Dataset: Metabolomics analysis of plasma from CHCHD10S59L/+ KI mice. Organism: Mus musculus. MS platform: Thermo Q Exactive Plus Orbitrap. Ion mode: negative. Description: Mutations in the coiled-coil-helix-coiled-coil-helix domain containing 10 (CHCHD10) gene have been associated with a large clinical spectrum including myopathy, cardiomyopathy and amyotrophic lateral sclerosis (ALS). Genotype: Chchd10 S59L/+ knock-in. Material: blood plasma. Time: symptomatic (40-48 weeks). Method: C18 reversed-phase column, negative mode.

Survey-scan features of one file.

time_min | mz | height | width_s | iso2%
12.05 | 304.192 | 2.2e5 | 3 | -
12.06 | 118.926 | 2.9e5 | 11 | -
12.06 | 305.174 | 2.2e5 | 4 | -
12.06 | 333.208 | 1.9e5 | 5 | -
12.07 | 211.134 | 2.3e5 | 3 | -
12.08 | 381.227 | 2.3e5 | 7 | -
12.08 | 293.174 | 1.0e6 | 3 | -
12.08 | 117.918 | 8.3e5 | 2 | -
12.08 | 361.162 | 3.3e5 | 3 | -
12.08 | 429.149 | 1.5e5 | 3 | -
12.09 | 279.197 | 5.8e5 | 3 | -
12.09 | 347.185 | 1.5e5 | 4 | -
12.09 | 92.928 | 1.8e5 | 112 | -
12.10 | 295.192 | 8.8e5 | 5 | -
12.10 | 341.234 | 3.6e5 | 10 | -
12.10 | 118.926 | 2.4e5 | 2 | -
12.10 | 317.174 | 2.1e5 | 5 | -
12.10 | 367.192 | 1.7e5 | 2 | -
12.10 | 340.250 | 4.0e5 | 3 | -
12.10 | 359.187 | 3.3e5 | 5 | -
12.10 | 384.276 | 2.1e5 | 3 | -
12.12 | 255.070 | 1.9e5 | 7 | -
12.12 | 344.980 | 1.5e5 | 6 | -
12.12 | 118.926 | 3.3e5 | 7 | -
12.12 | 441.316 | 2.5e5 | 37 | -
12.13 | 345.132 | 2.6e5 | 3 | -
12.14 | 365.141 | 1.6e5 | 47 | -
12.14 | 280.983 | 1.7e5 | 6 | -
12.15 | 146.960 | 5.7e5 | 10 | -
12.15 | 441.250 | 1.6e5 | 5 | -
12.15 | 475.268 | 8.1e5 | 3 | -
12.15 | 375.255 | 4.7e5 | 3 | -
12.15 | 543.256 | 2.9e5 | 3 | -
12.16 | 229.144 | 2.1e5 | 4 | -
12.16 | 335.185 | 1.6e5 | 6 | -
12.16 | 430.199 | 1.6e5 | 7 | -
12.17 | 310.239 | 4.8e5 | 3 | -
12.17 | 221.154 | 2.7e5 | 3 | -
12.18 | 429.196 | 6.9e5 | 7 | -
12.18 | 241.181 | 2.6e5 | 6 | -
